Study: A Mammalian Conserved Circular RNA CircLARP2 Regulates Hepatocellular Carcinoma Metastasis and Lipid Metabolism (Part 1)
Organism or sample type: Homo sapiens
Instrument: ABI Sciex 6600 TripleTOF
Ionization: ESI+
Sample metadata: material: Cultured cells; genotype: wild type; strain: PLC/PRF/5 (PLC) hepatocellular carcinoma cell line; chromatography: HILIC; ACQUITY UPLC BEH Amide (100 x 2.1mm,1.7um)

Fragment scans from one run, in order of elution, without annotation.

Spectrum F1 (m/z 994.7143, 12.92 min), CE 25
M/Z;abundance (%)
184.073;1
832.662;1
994.713;100

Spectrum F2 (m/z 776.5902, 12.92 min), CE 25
M/Z;abundance (%)
146.981;13
184.073;18
185.077;4
612.607;3
652.598;100
776.591;57

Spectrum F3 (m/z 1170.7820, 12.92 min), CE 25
M/Z;abundance (%)
1008.730;10
1170.783;100

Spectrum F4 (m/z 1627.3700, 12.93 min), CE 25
M/Z;abundance (%)
86.097;4
184.073;100
185.076;6
813.683;4
814.685;4

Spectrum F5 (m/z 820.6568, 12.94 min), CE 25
M/Z;abundance (%)
86.097;4
184.073;100
820.659;16

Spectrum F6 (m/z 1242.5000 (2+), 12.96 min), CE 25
M/Z;abundance (%)
86.096;15
104.107;3
146.982;6
184.073;4
198.089;3
652.599;58
653.603;20
776.591;82
777.594;31
778.600;3
835.665;100
836.667;42
837.666;5
1649.312;2

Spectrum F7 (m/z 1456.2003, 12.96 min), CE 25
M/Z;abundance (%)
86.097;16
104.107;5
146.982;9
184.073;2
652.599;77
653.604;9
776.591;82
777.600;8
778.595;2
835.664;100
836.671;9

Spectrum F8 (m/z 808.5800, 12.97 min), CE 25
M/Z;abundance (%)
86.097;20
95.086;5
146.981;56
184.073;100
250.252;4
262.252;29
264.268;5
419.352;12
603.532;15
625.513;45
628.603;13
667.566;4
749.520;41
808.589;52

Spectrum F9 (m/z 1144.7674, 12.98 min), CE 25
M/Z;abundance (%)
982.714;9
1144.766;100

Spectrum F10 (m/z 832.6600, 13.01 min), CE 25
M/Z;abundance (%)
184.073;5
185.077;1
612.607;1
832.662;100

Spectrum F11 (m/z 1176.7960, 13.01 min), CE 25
M/Z;abundance (%)
184.073;1
1014.741;8
1176.793;100

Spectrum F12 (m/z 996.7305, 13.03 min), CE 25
M/Z;abundance (%)
184.073;5
834.680;1
996.728;100

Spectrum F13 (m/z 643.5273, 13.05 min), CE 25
M/Z;abundance (%)
643.587;100

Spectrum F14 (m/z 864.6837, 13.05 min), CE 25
M/Z;abundance (%)
86.097;9
146.981;19
184.073;100
659.595;7
681.578;23
805.569;15

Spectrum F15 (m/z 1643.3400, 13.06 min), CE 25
M/Z;abundance (%)
832.661;99
833.665;100

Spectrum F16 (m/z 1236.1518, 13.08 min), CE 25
M/Z;abundance (%)
184.073;2
516.351;2
616.562;55
642.578;100
830.156;3
830.658;7
831.157;19
831.654;9

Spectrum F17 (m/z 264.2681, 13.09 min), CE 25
M/Z;abundance (%)
82.065;1
264.268;100

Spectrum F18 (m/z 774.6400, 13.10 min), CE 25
M/Z;abundance (%)
81.070;3
83.086;3
85.101;2
86.097;3
95.086;5
97.101;4
109.101;4
111.117;3
184.073;100
633.580;92
774.640;6

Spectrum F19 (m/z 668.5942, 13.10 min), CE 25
M/Z;abundance (%)
650.648;1
668.593;100

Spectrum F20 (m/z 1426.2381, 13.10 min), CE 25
M/Z;abundance (%)
806.646;8
832.662;100

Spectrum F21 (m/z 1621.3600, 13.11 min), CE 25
M/Z;abundance (%)
184.073;10
264.268;100
265.271;24
282.278;9
612.606;12
613.609;9
630.617;24
631.620;21
654.614;12
778.605;19
792.670;23
793.672;23
810.646;8
837.680;20

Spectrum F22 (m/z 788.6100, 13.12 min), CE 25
M/Z;abundance (%)
86.097;3
184.073;100
185.076;5

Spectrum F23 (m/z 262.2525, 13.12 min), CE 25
M/Z;abundance (%)
82.066;2
262.252;100

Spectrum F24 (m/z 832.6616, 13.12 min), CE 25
M/Z;abundance (%)
832.661;100

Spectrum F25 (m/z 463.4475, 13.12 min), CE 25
M/Z;abundance (%)
407.385;1
463.447;100

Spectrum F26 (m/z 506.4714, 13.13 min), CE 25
M/Z;abundance (%)
506.471;100

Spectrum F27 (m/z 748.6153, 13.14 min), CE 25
M/Z;abundance (%)
86.097;3
102.128;3
184.073;100
185.076;5
607.563;3
748.618;6

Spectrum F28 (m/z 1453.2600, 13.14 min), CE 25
M/Z;abundance (%)
806.646;92
807.649;100
832.661;13
833.665;11

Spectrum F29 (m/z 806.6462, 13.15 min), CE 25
M/Z;abundance (%)
806.645;100

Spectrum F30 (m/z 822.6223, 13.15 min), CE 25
M/Z;abundance (%)
86.097;2
120.966;3
146.981;4
164.008;9
184.073;18
264.268;2
292.299;4
617.583;1
639.566;1
659.597;4
681.578;7
763.560;7
779.555;3
822.619;100

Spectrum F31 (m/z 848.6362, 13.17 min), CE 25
M/Z;abundance (%)
86.097;2
120.966;1
124.999;1
146.981;2
164.008;2
184.073;35
185.076;4
186.078;1
663.616;1
665.581;1
707.590;3
789.575;4
805.567;1
848.636;100

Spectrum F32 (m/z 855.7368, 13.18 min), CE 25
M/Z;abundance (%)
86.097;7
162.955;6
184.073;91
185.076;8
186.077;5
252.268;7
264.268;100
265.273;5
282.279;10
612.605;13
630.617;26
792.669;24
793.675;5
796.585;10

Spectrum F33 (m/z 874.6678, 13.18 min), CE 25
M/Z;abundance (%)
86.097;6
146.981;2
184.073;100
691.598;3
806.646;7
815.589;8
874.663;16

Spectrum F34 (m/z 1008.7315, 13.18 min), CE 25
M/Z;abundance (%)
846.677;1
1008.728;100

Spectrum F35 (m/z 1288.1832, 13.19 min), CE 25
M/Z;abundance (%)
642.578;56
668.594;100

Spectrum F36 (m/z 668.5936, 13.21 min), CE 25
M/Z;abundance (%)
668.593;100

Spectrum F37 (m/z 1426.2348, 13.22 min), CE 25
M/Z;abundance (%)
806.646;100

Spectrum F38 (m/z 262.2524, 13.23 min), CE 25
M/Z;abundance (%)
82.065;2
262.252;100

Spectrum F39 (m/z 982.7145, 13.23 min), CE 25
M/Z;abundance (%)
820.664;1
982.713;100

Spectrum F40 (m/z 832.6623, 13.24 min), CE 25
M/Z;abundance (%)
184.073;4
185.076;1
832.661;100

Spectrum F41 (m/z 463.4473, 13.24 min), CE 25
M/Z;abundance (%)
463.447;100

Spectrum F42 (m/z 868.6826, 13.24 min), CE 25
M/Z;abundance (%)
86.097;8
146.981;12
184.073;100
207.998;2
464.341;6
663.606;3
685.591;2
809.580;25

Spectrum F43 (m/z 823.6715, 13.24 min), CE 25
M/Z;abundance (%)
86.097;20
146.982;30
164.008;4
184.073;5
600.605;2
618.595;4
640.599;92
682.580;4
764.586;100

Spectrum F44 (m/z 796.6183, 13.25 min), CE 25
M/Z;abundance (%)
86.097;19
120.966;8
146.981;41
164.008;19
184.073;100
264.268;6
335.330;8
591.570;12
613.547;9
633.579;9
655.563;14
737.543;68
753.540;7
796.610;58

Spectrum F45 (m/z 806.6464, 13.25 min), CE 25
M/Z;abundance (%)
184.073;1
806.646;100

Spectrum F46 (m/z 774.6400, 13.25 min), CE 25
M/Z;abundance (%)
86.097;3
184.073;100
633.580;11
774.638;6

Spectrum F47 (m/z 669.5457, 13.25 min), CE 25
M/Z;abundance (%)
264.267;14
282.278;22
283.283;15
300.287;24
301.294;13
633.637;14
651.650;100

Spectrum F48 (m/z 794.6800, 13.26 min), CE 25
M/Z;abundance (%)
86.097;8
146.982;18
184.073;71
252.268;9
262.252;64
263.256;60
264.268;100
265.272;51
266.275;15
282.278;8
614.616;21
616.631;12
632.625;12
735.528;24

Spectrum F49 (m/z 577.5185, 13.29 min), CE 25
M/Z;abundance (%)
81.070;11
83.086;13
85.102;8
95.086;20
97.101;10
109.101;13
121.101;8
123.117;5
135.117;6
236.236;5
239.237;6
264.268;6
265.251;6
577.516;100

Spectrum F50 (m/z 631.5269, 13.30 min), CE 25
M/Z;abundance (%)
250.253;10
251.256;7
252.268;3
262.252;100
263.256;77
264.268;37
265.271;29
280.263;17
281.267;13
282.279;6
283.282;5
601.612;4
613.610;19
631.525;83

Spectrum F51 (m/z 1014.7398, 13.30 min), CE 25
M/Z;abundance (%)
184.074;1
852.710;1
1014.740;100

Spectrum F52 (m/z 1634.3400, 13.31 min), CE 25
M/Z;abundance (%)
86.097;24
104.107;5
146.981;18
184.073;42
640.598;73
641.602;53
763.555;5
764.590;94
765.593;74
790.591;3
822.633;7
823.662;100
824.666;91
849.674;3

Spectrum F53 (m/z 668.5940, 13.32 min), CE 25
M/Z;abundance (%)
264.268;2
265.251;1
282.278;3
300.289;3
311.294;2
318.300;1
368.388;1
384.382;2
632.627;1
650.644;8
668.590;100

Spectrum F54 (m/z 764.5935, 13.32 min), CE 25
M/Z;abundance (%)
146.981;16
600.606;3
640.598;100
764.590;65

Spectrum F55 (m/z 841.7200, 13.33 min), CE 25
M/Z;abundance (%)
86.097;9
162.955;6
164.953;4
184.073;100
185.077;2
658.575;2
782.568;16

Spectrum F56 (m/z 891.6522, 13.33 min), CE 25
M/Z;abundance (%)
86.097;18
104.107;3
146.981;16
184.073;18
274.029;3
292.040;5
610.587;3
640.599;89
708.596;8
764.590;100
823.664;94
832.584;6
891.646;18

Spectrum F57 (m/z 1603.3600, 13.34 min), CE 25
M/Z;abundance (%)
86.097;3
184.073;100
185.076;6
801.680;5
802.683;5

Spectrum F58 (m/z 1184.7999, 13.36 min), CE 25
M/Z;abundance (%)
1022.745;10
1184.798;100

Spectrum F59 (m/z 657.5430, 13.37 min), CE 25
M/Z;abundance (%)
264.266;1
265.271;1
339.289;1
353.305;1
361.270;1
375.285;1
440.379;1
657.538;100

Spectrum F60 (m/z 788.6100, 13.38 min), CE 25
M/Z;abundance (%)
86.097;3
184.073;100
185.077;4

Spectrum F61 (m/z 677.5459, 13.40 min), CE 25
M/Z;abundance (%)
184.073;1
264.268;2
265.271;2
292.298;1
293.302;1
659.654;1
677.546;100

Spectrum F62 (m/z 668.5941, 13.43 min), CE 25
M/Z;abundance (%)
668.593;100

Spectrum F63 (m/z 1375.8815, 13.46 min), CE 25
M/Z;abundance (%)
184.073;1
388.120;1
730.237;1
808.144;1
1010.745;16
1172.797;5
1375.877;100

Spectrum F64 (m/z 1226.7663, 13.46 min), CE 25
M/Z;abundance (%)
618.576;2
996.732;6
1023.743;3
1158.782;100
1159.768;2
1180.764;9

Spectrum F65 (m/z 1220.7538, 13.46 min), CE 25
M/Z;abundance (%)
261.028;38
279.038;57
321.048;19
333.049;6
423.080;100
492.372;14
644.333;8
654.424;55
806.383;19
1012.690;12
1058.657;6
1156.737;7
1160.788;11
1174.750;74

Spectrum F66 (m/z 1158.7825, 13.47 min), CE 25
M/Z;abundance (%)
996.730;11
1158.781;100

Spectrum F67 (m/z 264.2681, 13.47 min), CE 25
M/Z;abundance (%)
82.065;1
264.268;100

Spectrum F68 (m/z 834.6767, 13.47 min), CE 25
M/Z;abundance (%)
184.073;5
355.071;1
415.320;1
693.616;1
834.676;100

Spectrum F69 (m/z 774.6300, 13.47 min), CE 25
M/Z;abundance (%)
86.097;3
184.073;100
633.580;2
774.635;6

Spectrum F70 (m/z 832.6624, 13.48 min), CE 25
M/Z;abundance (%)
167.055;2
184.073;20
185.077;3
221.084;1
225.042;1
239.094;4
285.010;1
299.061;6
355.069;10
356.070;2
359.028;2
385.273;2
415.036;1
832.662;100

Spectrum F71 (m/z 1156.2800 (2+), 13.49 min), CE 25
M/Z;abundance (%)
264.268;69
265.272;13
279.038;14
282.279;10
423.080;20
506.851;40
507.353;21
632.633;31
633.637;17
654.424;14
1074.749;16
1075.249;26
1075.751;11
1156.277;100

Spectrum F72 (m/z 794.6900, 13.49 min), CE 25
M/Z;abundance (%)
184.073;7
252.268;10
264.268;100
282.279;8
368.388;3
602.621;3
614.622;10
616.637;4
632.632;8
794.688;19

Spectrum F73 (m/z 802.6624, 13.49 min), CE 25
M/Z;abundance (%)
86.097;3
184.073;100
185.076;3
802.669;5

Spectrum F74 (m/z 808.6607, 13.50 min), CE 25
M/Z;abundance (%)
86.097;1
146.982;2
184.073;6
603.531;1
625.514;1
749.509;1
808.662;100

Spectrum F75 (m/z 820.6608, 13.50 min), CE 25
M/Z;abundance (%)
86.097;1
184.073;27
264.267;1
820.661;100

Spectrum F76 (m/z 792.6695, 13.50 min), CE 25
M/Z;abundance (%)
146.982;3
184.073;53
185.076;3
250.253;8
252.268;3
262.252;100
264.268;46
280.263;8
282.278;3
368.389;3
493.387;7
612.607;13
614.622;7
630.618;8

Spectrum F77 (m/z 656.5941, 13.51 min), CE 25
M/Z;abundance (%)
439.378;1
656.593;100

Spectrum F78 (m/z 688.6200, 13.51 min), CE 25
M/Z;abundance (%)
688.620;100

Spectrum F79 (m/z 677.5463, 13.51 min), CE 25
M/Z;abundance (%)
677.548;100

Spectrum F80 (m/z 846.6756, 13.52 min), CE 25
M/Z;abundance (%)
86.097;4
184.073;100
661.611;5
846.677;48

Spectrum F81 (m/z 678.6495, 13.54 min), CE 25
M/Z;abundance (%)
184.073;32
238.253;7
250.253;88
252.269;9
264.268;100
268.263;13
280.264;7
282.279;11
339.289;9
379.319;6
598.592;14
616.601;75
643.562;6
660.642;5

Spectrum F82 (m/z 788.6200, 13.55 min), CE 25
M/Z;abundance (%)
86.097;3
184.073;100
185.077;4
608.624;2
647.595;2
788.620;5

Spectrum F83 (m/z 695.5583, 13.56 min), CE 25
M/Z;abundance (%)
102.128;3
103.131;1
146.982;1
341.304;1
355.260;1
389.304;1
411.285;2
549.485;1
571.469;1
677.669;2
695.556;100

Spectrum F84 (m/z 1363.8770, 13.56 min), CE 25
M/Z;abundance (%)
388.123;1
730.236;1
997.715;1
998.744;14
1158.779;1
1159.782;2
1160.799;4
1181.764;1
1271.630;1
1363.877;100

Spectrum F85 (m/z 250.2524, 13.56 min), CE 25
M/Z;abundance (%)
82.065;2
250.252;100

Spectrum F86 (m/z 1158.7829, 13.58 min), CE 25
M/Z;abundance (%)
996.730;10
1158.782;100

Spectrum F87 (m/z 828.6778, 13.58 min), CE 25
M/Z;abundance (%)
86.097;3
184.073;100
185.076;4

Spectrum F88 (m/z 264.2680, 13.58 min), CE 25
M/Z;abundance (%)
82.066;1
264.268;100

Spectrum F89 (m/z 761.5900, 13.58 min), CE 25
M/Z;abundance (%)
86.097;3
184.073;100
185.076;14
761.588;7

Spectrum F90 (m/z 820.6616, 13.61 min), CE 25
M/Z;abundance (%)
184.073;3
820.661;100

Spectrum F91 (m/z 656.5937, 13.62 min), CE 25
M/Z;abundance (%)
656.594;100
